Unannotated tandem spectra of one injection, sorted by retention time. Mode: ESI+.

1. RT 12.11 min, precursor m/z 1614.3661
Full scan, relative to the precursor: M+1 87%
> 125.0001|5
> 184.0736|100
> 198.0891|6
> 600.6063|3
> 640.6010|8
> 641.6058|4
> 764.5929|8
> 765.5946|5
> 813.1718|5
> 823.6683|5
> 824.6699|3
> 1213.5129|4
> 1214.0099|4

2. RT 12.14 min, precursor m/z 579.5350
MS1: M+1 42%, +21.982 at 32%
> 55.0548|8
> 57.0706|86
> 67.0549|21
> 69.0706|20
> 71.0862|78
> 81.0704|41
> 83.0861|28
> 85.1017|49
> 95.0860|58
> 97.1017|24
> 109.1014|36
> 111.1168|9
> 123.1170|22
> 137.1325|8
> 214.8016|25
> 239.2363|14
> 267.2679|6
> 579.5331|100

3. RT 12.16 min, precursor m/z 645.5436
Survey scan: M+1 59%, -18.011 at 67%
> 57.0706|1
> 60.9088|2
> 60.9930|2
> 60.9960|2
> 69.0705|3
> 71.0858|1
> 81.0704|2
> 83.0858|3
> 89.0597|2
> 95.0859|2
> 97.1017|2
> 182.2005|1
> 197.0807|3
> 264.2700|3
> 265.2739|2
> 283.2812|1
> 341.3062|1
> 645.5418|100

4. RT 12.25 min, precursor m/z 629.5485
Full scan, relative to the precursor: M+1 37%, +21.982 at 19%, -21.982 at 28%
> 56.0032|1
> 57.0705|3
> 60.9980|2
> 61.0008|2
> 63.9417|1
> 67.0547|3
> 71.0858|2
> 81.0704|3
> 85.1013|2
> 93.0701|1
> 95.0859|4
> 109.1018|3
> 181.9518|1
> 264.2713|1
> 367.7894|2
> 528.3544|1
> 629.5477|100

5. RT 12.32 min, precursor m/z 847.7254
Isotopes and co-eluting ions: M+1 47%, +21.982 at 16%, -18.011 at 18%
> 86.0970|7
> 125.0000|4
> 184.0733|100

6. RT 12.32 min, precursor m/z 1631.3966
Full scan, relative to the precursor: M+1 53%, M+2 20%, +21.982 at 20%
> 124.9999|5
> 184.0733|100
> 185.0769|5

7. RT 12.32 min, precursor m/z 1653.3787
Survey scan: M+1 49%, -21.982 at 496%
> 146.9817|16
> 184.0734|3
> 198.0890|5
> 614.6238|3
> 654.6158|100
> 655.6193|64
> 656.6215|3
> 778.6081|94
> 779.6113|66
> 780.6155|4
> 837.6819|60
> 838.6849|46

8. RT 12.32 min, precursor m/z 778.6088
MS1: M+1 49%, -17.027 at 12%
> 146.9817|28
> 614.6219|3
> 654.6160|100
> 778.6074|21

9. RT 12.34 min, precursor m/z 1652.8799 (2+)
> 654.6166|100
> 655.6199|21
> 778.6090|87
> 779.6119|16
> 837.6831|96
> 838.6860|20

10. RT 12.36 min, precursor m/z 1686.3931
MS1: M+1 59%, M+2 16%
> 125.0000|5
> 184.0733|100
> 185.0768|5
> 654.6165|3
> 778.6113|3

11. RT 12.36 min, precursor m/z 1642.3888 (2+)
> 614.6230|30
> 632.6342|21
> 654.6155|84
> 655.6185|37
> 778.6071|84
> 779.6097|42
> 815.7011|17
> 826.6859|20
> 827.1851|30
> 827.6868|14
> 837.6812|100
> 838.6846|53
> 961.6633|28
> 962.6633|18
> 1234.0482|24
> 1234.5204|94
> 1235.0223|77
> 1235.5221|25

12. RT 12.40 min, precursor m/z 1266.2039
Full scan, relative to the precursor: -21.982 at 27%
> 644.5949|100

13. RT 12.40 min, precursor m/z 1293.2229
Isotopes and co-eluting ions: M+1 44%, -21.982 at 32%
> 644.5954|61
> 645.5977|59
> 670.6107|100
> 671.6146|97

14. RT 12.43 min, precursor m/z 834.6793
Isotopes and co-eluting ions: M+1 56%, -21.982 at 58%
> 60.9960|1
> 86.0971|2
> 125.0000|1
> 184.0734|19
> 672.6297|1
> 816.6688|1
> 834.6793|100

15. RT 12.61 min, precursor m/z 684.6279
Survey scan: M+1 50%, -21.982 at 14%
> 57.0706|1
> 60.9959|2
> 81.0705|1
> 85.1017|1
> 94.8920|1
> 95.0861|2
> 97.0931|1
> 102.8807|1
> 111.1166|1
> 222.0186|1
> 411.3456|1
> 666.6310|1
> 684.6270|100

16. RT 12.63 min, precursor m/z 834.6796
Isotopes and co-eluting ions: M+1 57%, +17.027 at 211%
> 86.0970|5
> 125.0002|3
> 184.0734|71
> 185.0768|2
> 207.9996|3
> 214.7524|3
> 834.6799|100

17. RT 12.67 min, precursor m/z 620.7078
> 95.0863|2
> 250.2524|5
> 251.2567|6
> 252.2671|5
> 253.2721|5
> 254.2771|2
> 264.2367|1
> 264.2688|32
> 265.2724|48
> 266.2757|17
> 282.2793|5
> 283.2823|8
> 284.2856|2
> 602.6185|2
> 620.7084|100

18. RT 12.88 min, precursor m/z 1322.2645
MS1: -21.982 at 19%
> 672.6263|100

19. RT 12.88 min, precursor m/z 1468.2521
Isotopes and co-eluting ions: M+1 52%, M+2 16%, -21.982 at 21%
> 274.9691|9
> 302.2082|4
> 599.5015|3
> 672.6254|69
> 673.6293|52
> 817.6101|84
> 818.6135|100

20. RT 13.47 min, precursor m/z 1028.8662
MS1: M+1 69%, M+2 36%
> 102.1281|100

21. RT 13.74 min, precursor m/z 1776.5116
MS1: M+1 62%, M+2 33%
> 123.1168|6
> 133.1008|5
> 135.1166|6
> 137.1319|4
> 147.1163|3
> 149.1326|4
> 161.1323|5
> 163.1473|4
> 175.1481|3
> 245.2258|4
> 263.2370|11
> 337.2730|6
> 597.4860|9
> 598.4965|3
> 599.5032|100
> 600.5067|54
> 601.5178|11
> 602.5196|4

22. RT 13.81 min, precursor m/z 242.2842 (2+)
> 142.1590|3
> 184.2061|1
> 186.2214|2
> 242.2841|100

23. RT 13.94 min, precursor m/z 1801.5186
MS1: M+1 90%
> 131.0855|13
> 133.1012|18
> 135.1169|11
> 145.1012|10
> 147.1169|10
> 161.1326|10
> 203.1796|24
> 269.2262|15
> 287.2367|12
> 313.2772|14
> 337.2737|25
> 339.2891|13
> 575.5035|100
> 599.5037|21
> 601.5190|61
> 623.5042|32
> 625.5190|28
> 649.5208|15

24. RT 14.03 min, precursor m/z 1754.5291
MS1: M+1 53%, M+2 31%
> 121.1015|12
> 123.1172|13
> 133.1012|8
> 135.1169|11
> 149.1321|7
> 161.1323|7
> 163.1483|8
> 245.2259|7
> 263.2372|19
> 265.2528|7
> 337.2736|6
> 573.4871|7
> 575.5037|73
> 576.5070|31
> 599.5033|85
> 600.5069|38
> 601.5192|100
> 602.5229|45

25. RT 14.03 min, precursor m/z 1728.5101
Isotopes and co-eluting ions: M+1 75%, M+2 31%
> 121.1012|9
> 123.1171|11
> 133.1012|5
> 135.1173|6
> 149.1330|5
> 163.1479|4
> 245.2255|5
> 263.2372|13
> 337.2737|5
> 549.4914|5
> 573.4877|13
> 574.4905|7
> 575.5035|100
> 576.5064|50
> 599.5033|54
> 600.5060|29
> 601.5178|28
> 602.5204|15

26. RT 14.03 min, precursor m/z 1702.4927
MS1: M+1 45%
> 121.1014|9
> 123.1170|11
> 135.1165|7
> 239.2371|5
> 245.2251|5
> 263.2366|11
> 302.1604|5
> 547.4739|10
> 549.4873|28
> 550.4932|10
> 573.4882|32
> 574.4898|14
> 575.5035|100
> 576.5068|41
> 599.5032|38
> 600.5061|23
> 601.5167|21
> 602.5175|9

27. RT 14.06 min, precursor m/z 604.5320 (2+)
> 55.0550|30
> 57.0707|23
> 67.0550|60
> 68.0583|16
> 69.0706|57
> 81.0706|81
> 82.0739|24
> 83.0862|44
> 93.0705|22
> 95.0861|81
> 96.0895|31
> 97.1017|30
> 107.0859|17
> 109.1017|35
> 121.1014|27
> 123.1173|17
> 135.1172|25
> 604.5343|100

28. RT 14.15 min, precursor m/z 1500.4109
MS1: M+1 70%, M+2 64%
> 149.0452|39
> 167.0556|41
> 221.0849|31
> 225.0432|68
> 226.0438|14
> 239.0952|90
> 240.0966|18
> 281.0517|16
> 285.0097|32
> 299.0621|100
> 300.0624|29
> 301.0616|13
> 344.9760|14
> 355.0702|57
> 356.0711|19
> 359.0288|55
> 360.0289|16
> 415.0368|13

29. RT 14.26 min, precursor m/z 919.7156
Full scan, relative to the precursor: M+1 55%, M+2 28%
> 81.0703|52
> 95.0857|100
> 279.2693|54
> 430.8803|48
> 502.2002|56

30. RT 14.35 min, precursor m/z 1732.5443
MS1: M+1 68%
> 121.1016|11
> 123.1172|13
> 135.1172|10
> 137.1328|6
> 149.1329|6
> 163.1485|5
> 239.2378|7
> 245.2272|4
> 263.2372|9
> 265.2537|11
> 313.2745|5
> 575.5048|100
> 576.5076|47
> 577.5200|91
> 578.5228|38
> 601.5200|98
> 602.5239|51
> 603.5352|11

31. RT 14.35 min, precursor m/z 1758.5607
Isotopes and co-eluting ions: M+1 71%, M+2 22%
> 121.1017|9
> 123.1173|6
> 133.1016|3
> 135.1172|10
> 149.1330|5
> 247.2423|3
> 263.2378|8
> 265.2531|9
> 302.1567|3
> 339.2894|5
> 575.5043|32
> 576.5076|14
> 577.5197|24
> 578.5219|11
> 601.5198|100
> 602.5235|51
> 603.5355|34
> 604.5407|16

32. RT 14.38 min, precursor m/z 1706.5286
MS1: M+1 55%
> 121.1017|8
> 123.1171|8
> 135.1169|6
> 137.1326|4
> 149.1322|4
> 239.2372|7
> 263.2371|7
> 265.2529|6
> 313.2740|6
> 549.4899|8
> 551.5035|25
> 552.5063|12
> 575.5042|100
> 576.5072|51
> 577.5200|46
> 578.5220|21
> 601.5193|45
> 602.5226|23

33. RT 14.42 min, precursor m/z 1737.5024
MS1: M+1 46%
> 575.5058|5
> 577.5189|4
> 597.4857|7
> 599.5021|5
> 601.5206|4
> 623.5016|8
> 624.5037|4
> 853.7273|5
> 854.7338|3
> 879.7425|100
> 880.7459|85
> 905.7581|9
> 906.7623|8

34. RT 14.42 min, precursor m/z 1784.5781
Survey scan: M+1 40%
> 123.1174|12
> 135.1172|15
> 263.2372|11
> 265.2523|11
> 575.5044|27
> 576.5082|13
> 577.5203|28
> 578.5229|12
> 599.5030|35
> 600.5099|16
> 601.5195|100
> 602.5228|44
> 603.5353|68
> 604.5397|32
> 627.5358|32
> 628.5415|13
> 629.5516|28
> 630.5559|17

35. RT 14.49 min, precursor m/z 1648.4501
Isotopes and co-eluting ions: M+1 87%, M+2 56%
> 149.0449|38
> 167.0555|46
> 221.0844|33
> 225.0429|78
> 226.0432|13
> 239.0948|99
> 240.0957|19
> 281.0511|16
> 285.0094|32
> 299.0616|100
> 300.0623|26
> 344.9766|15
> 355.0697|57
> 356.0700|16
> 359.0284|65
> 360.0286|21
> 415.0362|13
> 429.0886|14

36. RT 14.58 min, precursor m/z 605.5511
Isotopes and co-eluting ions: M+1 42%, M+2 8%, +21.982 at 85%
> 55.0548|22
> 57.0706|54
> 67.0548|30
> 69.0705|39
> 71.0861|43
> 81.0704|52
> 83.0860|48
> 85.1016|33
> 95.0859|69
> 97.1016|37
> 109.1014|37
> 111.1171|18
> 121.1014|17
> 123.1167|18
> 135.1169|21
> 214.8185|13
> 265.2517|16
> 605.5487|100

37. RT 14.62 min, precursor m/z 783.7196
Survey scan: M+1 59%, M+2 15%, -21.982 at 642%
> 60.9983|3
> 166.0832|1
> 184.0738|4
> 276.1211|1
> 703.9484|2
> 783.7203|100

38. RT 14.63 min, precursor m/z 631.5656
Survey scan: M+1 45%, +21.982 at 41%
> 55.0549|26
> 57.0706|26
> 67.0548|45
> 69.0705|52
> 71.0861|20
> 81.0704|69
> 83.0860|52
> 85.1017|14
> 93.0704|17
> 95.0860|70
> 97.1016|42
> 109.1014|44
> 111.1170|15
> 121.1014|27
> 123.1170|22
> 135.1169|23
> 293.2855|12
> 631.5645|100

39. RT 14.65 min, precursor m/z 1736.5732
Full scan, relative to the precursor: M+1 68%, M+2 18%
> 121.1014|8
> 123.1167|4
> 135.1167|7
> 149.1328|4
> 239.2372|4
> 247.2418|3
> 265.2529|10
> 577.5189|100
> 578.5223|46
> 603.5346|57
> 604.5381|28

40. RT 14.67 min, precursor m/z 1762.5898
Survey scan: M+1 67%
> 121.1014|9
> 123.1168|5
> 135.1166|9
> 149.1326|5
> 247.2419|4
> 265.2527|13
> 339.2885|4
> 575.5032|8
> 577.5186|54
> 578.5222|25
> 601.5187|6
> 602.5233|4
> 603.5345|100
> 604.5377|46
> 605.5502|12
> 606.5538|5
> 629.5510|12
> 630.5529|7

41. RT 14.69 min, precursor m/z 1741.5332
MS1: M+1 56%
> 577.5201|8
> 578.5248|5
> 599.5010|13
> 600.5030|4
> 603.5373|6
> 604.5377|4
> 625.5175|9
> 626.5182|4
> 855.7421|7
> 856.7476|6
> 881.7581|100
> 882.7611|83
> 907.7747|16
> 908.7762|13

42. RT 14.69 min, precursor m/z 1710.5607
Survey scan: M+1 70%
> 121.1013|4
> 123.1173|4
> 135.1172|6
> 239.2375|6
> 247.2426|3
> 265.2533|11
> 551.5051|23
> 552.5057|10
> 577.5201|100
> 578.5229|48
> 603.5355|33
> 604.5394|17

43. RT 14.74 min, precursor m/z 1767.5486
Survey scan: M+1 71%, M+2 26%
> 577.5179|4
> 599.5058|5
> 601.5153|4
> 603.5341|8
> 604.5380|3
> 623.5031|5
> 625.5178|10
> 626.5209|7
> 627.5338|5
> 881.7583|65
> 882.7607|57
> 907.7735|100
> 908.7766|91
> 933.7917|10
> 934.7905|11

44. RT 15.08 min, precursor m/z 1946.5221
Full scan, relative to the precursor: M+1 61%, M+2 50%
> 149.0449|30
> 167.0555|45
> 221.0843|29
> 225.0428|86
> 226.0431|18
> 239.0948|98
> 240.0956|27
> 241.0921|14
> 285.0089|31
> 299.0615|100
> 300.0621|33
> 301.0595|20
> 344.9755|14
> 355.0695|40
> 356.0705|18
> 359.0282|53
> 360.0289|23
> 361.0261|14

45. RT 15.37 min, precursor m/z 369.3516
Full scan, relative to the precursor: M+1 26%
> 81.0704|11
> 83.0861|8
> 95.0860|16
> 109.1016|16
> 121.1019|7
> 123.1169|7
> 133.1013|7
> 135.1169|16
> 147.1169|27
> 149.1326|7
> 161.1324|20
> 175.1483|10
> 189.1636|6
> 201.1642|6
> 215.1796|9
> 243.2106|7
> 259.2418|6
> 369.3502|100

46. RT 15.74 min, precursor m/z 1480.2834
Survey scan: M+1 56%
> 109.1014|1
> 125.0000|6
> 184.0734|35
> 185.0765|2
> 321.2066|1
> 1480.2828|100

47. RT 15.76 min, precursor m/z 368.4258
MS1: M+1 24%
> 60.0816|1
> 368.4258|100

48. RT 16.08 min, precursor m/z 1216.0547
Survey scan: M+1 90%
> 95.0858|28
> 109.1014|31
> 703.2218|21
> 779.3669|19
> 1216.0623|100

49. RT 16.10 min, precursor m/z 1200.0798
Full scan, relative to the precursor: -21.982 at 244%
> 83.0861|2
> 95.0859|6
> 102.1285|3
> 107.0858|3
> 109.1020|4
> 121.1020|2
> 123.1173|2
> 149.1327|2
> 180.0621|2
> 180.1113|2
> 585.7705|2
> 593.6249|2
> 1200.0801|100

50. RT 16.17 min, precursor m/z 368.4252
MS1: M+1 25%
> 60.0813|1
> 368.4252|100

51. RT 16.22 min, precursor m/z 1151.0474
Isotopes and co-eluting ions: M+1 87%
> 102.1281|100
> 302.1631|3

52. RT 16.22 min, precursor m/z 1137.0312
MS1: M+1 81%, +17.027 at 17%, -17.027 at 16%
> 88.1126|100

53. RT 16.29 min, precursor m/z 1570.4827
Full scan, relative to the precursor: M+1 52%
> 109.1015|100
> 119.0857|40
> 121.1012|79
> 123.1172|56
> 133.1010|27
> 135.1168|55
> 137.1327|18
> 147.1166|36
> 149.1323|66
> 159.1170|17
> 161.1325|32
> 163.1483|45
> 173.1326|13
> 175.1485|21
> 177.1634|23
> 189.1643|26
> 203.1799|18
> 218.2757|23

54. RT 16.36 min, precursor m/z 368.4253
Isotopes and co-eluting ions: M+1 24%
> 60.0813|1
> 368.4251|100

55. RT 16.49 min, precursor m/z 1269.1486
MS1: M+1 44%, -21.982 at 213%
> 88.1129|1
> 95.0861|3
> 105.0710|1
> 109.1015|3
> 115.8714|1
> 121.1008|1
> 299.9722|1
> 369.3521|2
> 487.1798|2
> 497.5586|1
> 1056.7211|1
> 1269.1483|100

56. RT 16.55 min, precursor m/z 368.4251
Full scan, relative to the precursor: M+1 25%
> 60.0813|1
> 368.4253|100

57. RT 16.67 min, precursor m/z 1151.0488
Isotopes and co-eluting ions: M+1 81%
> 102.1282|100

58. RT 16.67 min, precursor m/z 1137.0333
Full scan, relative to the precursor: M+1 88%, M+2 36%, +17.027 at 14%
> 88.1127|100

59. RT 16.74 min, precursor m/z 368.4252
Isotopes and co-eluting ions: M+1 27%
> 60.0814|1
> 368.4251|100

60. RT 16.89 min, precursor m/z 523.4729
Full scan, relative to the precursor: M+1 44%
> 55.0549|10
> 57.0706|96
> 67.0549|23
> 69.0705|27
> 71.0861|74
> 81.0705|39
> 83.0860|28
> 85.1016|52
> 95.0860|73
> 97.1015|25
> 109.1015|45
> 111.1176|14
> 123.1171|24
> 137.1324|10
> 211.2060|16
> 215.1115|14
> 239.2371|14
> 523.4698|100

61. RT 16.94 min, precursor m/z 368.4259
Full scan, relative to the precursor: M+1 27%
> 60.0813|1
> 368.4258|100

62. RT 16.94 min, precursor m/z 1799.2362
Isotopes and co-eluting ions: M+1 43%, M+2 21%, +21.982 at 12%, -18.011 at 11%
> 126.0553|38
> 209.1902|31
> 217.7079|7
> 225.0430|6
> 242.0432|9
> 276.2329|7
> 304.2272|100
> 305.2316|23
> 322.2362|5
> 334.2378|39
> 335.2419|8
> 432.2147|7
> 450.2249|27
> 451.2311|7
> 560.4325|8
> 561.4346|5
> 886.6160|17
> 887.6265|14

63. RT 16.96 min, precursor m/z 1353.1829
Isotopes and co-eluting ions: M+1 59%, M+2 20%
> 119.1049|16
> 167.0553|18
> 239.0948|36
> 369.3499|20
> 384.0875|18
> 1353.1880|100

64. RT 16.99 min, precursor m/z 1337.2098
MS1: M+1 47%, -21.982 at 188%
> 95.0859|1
> 109.1018|2
> 199.1679|1
> 274.8685|1
> 302.1642|3
> 376.3023|1
> 1017.1311|1
> 1337.2094|100

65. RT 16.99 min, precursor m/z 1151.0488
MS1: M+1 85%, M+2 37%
> 102.1282|100

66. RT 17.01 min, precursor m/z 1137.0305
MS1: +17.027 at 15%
> 81.0703|4
> 88.1126|100
> 95.0860|4
> 599.5056|6
> 839.7858|8

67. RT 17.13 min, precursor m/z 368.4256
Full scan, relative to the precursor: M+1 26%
> 60.0814|1
> 368.4253|100

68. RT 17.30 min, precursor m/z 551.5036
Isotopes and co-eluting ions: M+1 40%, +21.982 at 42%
> 55.0549|7
> 57.0705|95
> 67.0549|22
> 69.0705|21
> 71.0861|84
> 81.0704|44
> 83.0861|34
> 85.1017|51
> 95.0859|67
> 97.1015|22
> 109.1015|44
> 123.1169|20
> 137.1323|9
> 239.2364|21
> 383.1386|6
> 439.2027|11
> 495.2670|14
> 551.5016|100

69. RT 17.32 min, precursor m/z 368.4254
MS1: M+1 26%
> 60.0815|1
> 368.4257|100

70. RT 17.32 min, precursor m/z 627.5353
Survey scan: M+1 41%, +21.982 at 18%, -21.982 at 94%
> 57.0706|77
> 67.0550|60
> 69.0706|34
> 71.0862|64
> 79.0549|28
> 81.0706|77
> 83.0865|36
> 85.1019|42
> 91.0548|46
> 93.0704|45
> 95.0861|100
> 97.1018|27
> 105.0705|32
> 109.1015|41
> 119.0861|40
> 133.1012|31
> 341.3052|95
> 627.5330|57

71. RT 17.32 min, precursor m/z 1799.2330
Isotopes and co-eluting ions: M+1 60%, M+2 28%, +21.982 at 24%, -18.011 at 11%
> 126.0552|37
> 144.0665|5
> 209.1901|28
> 239.0952|5
> 242.0411|12
> 276.2322|7
> 304.2273|100
> 305.2303|21
> 334.2379|33
> 335.2381|6
> 352.2476|6
> 432.2126|6
> 450.2236|25
> 560.4293|10
> 676.4172|5
> 713.2659|5
> 886.6216|14
> 887.6235|15

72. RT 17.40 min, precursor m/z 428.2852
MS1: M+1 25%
> 311.2933|1
> 324.3254|1
> 325.3282|2
> 372.2210|1
> 428.2845|100

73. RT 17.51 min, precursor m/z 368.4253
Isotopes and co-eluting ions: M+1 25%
> 60.0814|1
> 368.4252|100

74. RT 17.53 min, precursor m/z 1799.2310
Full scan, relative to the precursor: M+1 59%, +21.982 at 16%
> 126.0550|33
> 144.0653|8
> 209.1903|31
> 242.0435|6
> 276.2324|7
> 302.2062|5
> 304.2269|100
> 305.2310|20
> 334.2369|40
> 335.2398|7
> 352.2490|6
> 432.2136|8
> 450.2253|26
> 451.2260|7
> 560.4277|7
> 658.4119|6
> 886.6194|17
> 887.6178|15

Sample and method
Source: Mus musculus
Instrument: Thermo Q Exactive HF-X Orbitrap
Extract: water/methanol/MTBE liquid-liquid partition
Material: liver
Method: reversed phase C18 lipidomics, positive/negative switching
Strain: C57BL/6J
Genotype: wild type
Sample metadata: experimental factor(s): p53 +/+
Data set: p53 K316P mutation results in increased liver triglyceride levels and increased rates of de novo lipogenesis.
